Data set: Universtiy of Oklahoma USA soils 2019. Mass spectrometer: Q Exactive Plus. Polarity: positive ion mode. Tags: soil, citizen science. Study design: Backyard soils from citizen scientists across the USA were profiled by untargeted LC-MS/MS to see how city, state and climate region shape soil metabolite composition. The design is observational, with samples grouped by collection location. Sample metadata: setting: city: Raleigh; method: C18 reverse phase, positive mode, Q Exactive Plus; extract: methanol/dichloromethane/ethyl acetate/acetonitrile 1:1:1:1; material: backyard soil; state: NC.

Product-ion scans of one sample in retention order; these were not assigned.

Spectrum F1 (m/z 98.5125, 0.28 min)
56.965 / 100.0
72.938 / 4.3
77.999 / 4.0
87.004 / 25.8
90.948 / 2.3
96.010 / 2.4

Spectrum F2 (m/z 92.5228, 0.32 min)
56.965 / 3.4
59.962 / 5.7
60.958 / 100.0
72.010 / 2.2
81.015 / 20.3
90.020 / 7.8

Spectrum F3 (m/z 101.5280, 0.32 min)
56.965 / 100.0
70.013 / 15.9
79.018 / 51.6
88.023 / 18.5
97.008 / 3.2

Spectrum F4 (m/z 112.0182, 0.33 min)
56.965 / 8.8
59.931 / 2.5
61.040 / 2.1
68.008 / 2.4
70.942 / 13.0
70.958 / 2.7
77.013 / 8.7
79.997 / 4.7
86.018 / 3.6
88.005 / 8.5
88.953 / 5.9
89.002 / 100.0
97.010 / 2.4
98.008 / 65.1
107.013 / 4.8

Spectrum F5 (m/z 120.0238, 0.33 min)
56.050 / 2.5
56.965 / 5.1
60.987 / 9.6
74.060 / 4.1
78.931 / 10.8
78.998 / 21.0
92.050 / 3.2
97.008 / 71.8
97.962 / 2.6
102.013 / 5.0
102.092 / 33.8
120.024 / 100.0

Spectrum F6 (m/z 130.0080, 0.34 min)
60.958 / 2.4
60.987 / 3.6
68.953 / 2.0
74.024 / 3.0
78.997 / 19.0
84.045 / 6.1
88.953 / 24.1
97.008 / 100.0
102.013 / 2.3
106.963 / 4.3
120.024 / 25.0
130.008 / 3.7

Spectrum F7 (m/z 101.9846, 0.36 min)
56.965 / 100.0
70.013 / 12.1
79.018 / 47.9
88.024 / 23.5

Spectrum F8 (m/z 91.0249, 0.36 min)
56.965 / 100.0
70.013 / 2.6
79.018 / 15.8
88.024 / 7.6

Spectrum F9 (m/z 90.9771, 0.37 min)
56.965 / 100.0
70.013 / 3.3
79.018 / 15.9
88.024 / 7.5

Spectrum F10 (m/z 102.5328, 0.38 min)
56.965 / 100.0
70.013 / 9.1
79.018 / 41.9
88.024 / 22.0

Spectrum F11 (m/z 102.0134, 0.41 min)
56.965 / 100.0
70.013 / 11.2
79.018 / 46.2
88.024 / 20.6

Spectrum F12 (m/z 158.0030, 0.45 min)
56.965 / 2.3
60.987 / 2.1
78.998 / 21.5
84.960 / 14.2
97.008 / 67.8
102.971 / 2.5
106.992 / 58.0
125.003 / 100.0
130.008 / 2.7
148.018 / 3.3
158.003 / 2.6

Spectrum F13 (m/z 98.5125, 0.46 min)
56.966 / 100.0
72.938 / 3.7
77.999 / 3.6
87.004 / 32.2
90.948 / 3.0
96.010 / 4.1

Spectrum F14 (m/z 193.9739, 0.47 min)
58.066 / 24.9
107.049 / 17.7
135.044 / 100.0

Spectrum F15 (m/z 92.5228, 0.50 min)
56.966 / 3.5
60.958 / 100.0
72.010 / 4.2
81.015 / 14.9
90.020 / 11.3

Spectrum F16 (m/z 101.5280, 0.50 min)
56.965 / 100.0
70.013 / 15.7
79.018 / 54.5
88.024 / 19.9
97.008 / 2.5

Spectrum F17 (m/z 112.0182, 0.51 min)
56.050 / 2.1
56.966 / 15.7
61.040 / 3.4
68.008 / 6.0
70.942 / 16.5
77.013 / 20.0
79.997 / 3.5
84.081 / 3.7
86.019 / 6.0
88.004 / 6.2
88.953 / 7.7
89.002 / 100.0
98.008 / 57.0
107.013 / 3.5

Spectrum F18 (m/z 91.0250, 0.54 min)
56.965 / 100.0
70.013 / 3.8
79.018 / 15.1
88.023 / 7.1

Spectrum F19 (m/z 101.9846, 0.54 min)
56.965 / 100.0
70.013 / 14.2
79.018 / 52.8
88.024 / 21.9

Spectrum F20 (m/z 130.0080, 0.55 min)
60.958 / 2.8
60.987 / 4.1
74.024 / 2.7
78.997 / 19.3
84.045 / 6.4
84.081 / 2.1
88.953 / 24.3
97.008 / 100.0
102.013 / 2.9
106.963 / 4.6
120.024 / 27.7
130.008 / 4.1

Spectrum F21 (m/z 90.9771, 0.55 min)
56.965 / 100.0
70.013 / 2.3
79.018 / 13.1
88.023 / 7.3

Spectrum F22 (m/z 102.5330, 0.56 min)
56.965 / 100.0
57.070 / 3.6
70.013 / 10.6
79.018 / 44.5
88.023 / 23.0

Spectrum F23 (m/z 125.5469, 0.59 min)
56.965 / 12.2
84.960 / 100.0
97.992 / 3.7
98.976 / 37.5
102.970 / 10.3
116.986 / 20.7

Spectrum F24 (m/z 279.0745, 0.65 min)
80.948 / 2.1
84.960 / 100.0
98.976 / 2.8
102.970 / 24.2
120.979 / 20.8
138.989 / 14.3
149.023 / 12.6
173.012 / 4.0
186.935 / 2.6
191.023 / 47.2
208.955 / 19.7
209.032 / 14.8
226.965 / 2.7
255.910 / 3.9

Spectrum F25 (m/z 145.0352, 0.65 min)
56.965 / 62.6
60.987 / 3.4
78.998 / 5.4
84.960 / 11.3
97.008 / 11.8
102.970 / 2.2
104.009 / 3.1
116.986 / 2.3
121.966 / 3.6
122.019 / 100.0
134.996 / 2.2
135.008 / 2.1
145.035 / 3.1

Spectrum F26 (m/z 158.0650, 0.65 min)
56.965 / 13.4
61.029 / 3.8
97.008 / 2.3
98.976 / 100.0
106.992 / 2.1
112.046 / 2.4
116.986 / 99.8
125.002 / 3.6
134.996 / 68.7
140.002 / 4.9
153.007 / 5.6

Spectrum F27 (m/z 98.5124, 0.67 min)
56.965 / 100.0
70.066 / 2.1
71.953 / 2.9
72.938 / 3.7
77.999 / 4.9
87.004 / 31.5
90.948 / 3.1
96.010 / 2.8

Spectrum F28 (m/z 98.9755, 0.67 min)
56.965 / 100.0
57.935 / 3.3
70.972 / 3.5
71.050 / 3.2
71.952 / 12.3
72.938 / 10.6
77.999 / 6.8
87.004 / 55.9
88.005 / 25.7
90.948 / 6.7
96.010 / 6.5
97.010 / 12.0
98.976 / 41.3

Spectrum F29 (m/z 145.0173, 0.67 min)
56.965 / 68.0
60.987 / 3.6
78.998 / 5.5
84.960 / 13.0
97.008 / 12.5
98.976 / 2.1
104.009 / 3.7
121.966 / 4.0
122.019 / 100.0
135.008 / 2.5

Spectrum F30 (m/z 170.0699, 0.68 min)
56.965 / 13.4
61.029 / 8.7
84.960 / 20.4
89.060 / 2.8
92.050 / 2.0
93.058 / 2.8
98.976 / 100.0
99.979 / 2.8
102.970 / 3.0
112.028 / 2.3
116.986 / 84.0
117.989 / 2.1
119.019 / 8.0
126.044 / 2.4
128.951 / 3.2
134.996 / 49.1
140.002 / 6.5
153.007 / 3.7
158.012 / 8.4
163.027 / 3.4

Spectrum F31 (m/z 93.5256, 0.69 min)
56.966 / 2.4
62.024 / 7.5
71.030 / 100.0
80.035 / 21.9

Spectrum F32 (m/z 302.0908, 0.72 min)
84.960 / 100.0
102.970 / 16.7
120.981 / 2.4
173.012 / 7.4
191.022 / 43.1
209.033 / 5.8
213.923 / 2.0
214.038 / 2.3
255.933 / 2.3
278.898 / 4.4

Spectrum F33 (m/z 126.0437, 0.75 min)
56.965 / 17.3
71.953 / 2.1
84.960 / 100.0
97.992 / 4.2
98.976 / 45.0
99.979 / 2.3
102.971 / 11.2
116.986 / 26.1

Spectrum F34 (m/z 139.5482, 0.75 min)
56.965 / 22.9
71.952 / 2.4
74.097 / 11.4
98.976 / 100.0
116.986 / 74.3
134.996 / 28.8

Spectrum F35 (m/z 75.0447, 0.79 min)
52.068 / 4.1
54.847 / 3.9
55.095 / 3.7
56.966 / 29.2
57.045 / 18.3
57.054 / 6.3
57.307 / 3.7
58.029 / 43.7
75.045 / 100.0

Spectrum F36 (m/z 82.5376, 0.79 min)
55.055 / 2.2
56.050 / 2.7
56.966 / 21.9
58.961 / 2.2
62.024 / 7.2
71.030 / 100.0
80.035 / 24.4

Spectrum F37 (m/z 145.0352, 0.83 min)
56.965 / 52.1
60.987 / 3.7
78.997 / 5.7
84.960 / 13.1
97.008 / 13.1
104.009 / 3.0
116.986 / 2.1
121.966 / 3.4
122.019 / 100.0
145.035 / 3.4

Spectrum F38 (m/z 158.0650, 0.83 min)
56.965 / 12.0
97.008 / 2.6
98.976 / 98.5
106.992 / 2.4
116.986 / 100.0
125.003 / 4.7
134.996 / 69.6
140.002 / 4.0
153.007 / 5.0

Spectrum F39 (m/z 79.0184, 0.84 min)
56.965 / 100.0
58.505 / 5.0
61.029 / 24.4
63.998 / 3.1
67.510 / 15.1
76.516 / 9.1
79.018 / 4.5
79.022 / 4.2

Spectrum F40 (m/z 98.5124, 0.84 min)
56.965 / 100.0
72.938 / 3.8
77.999 / 4.2
87.004 / 28.4
90.948 / 2.7
96.010 / 2.4
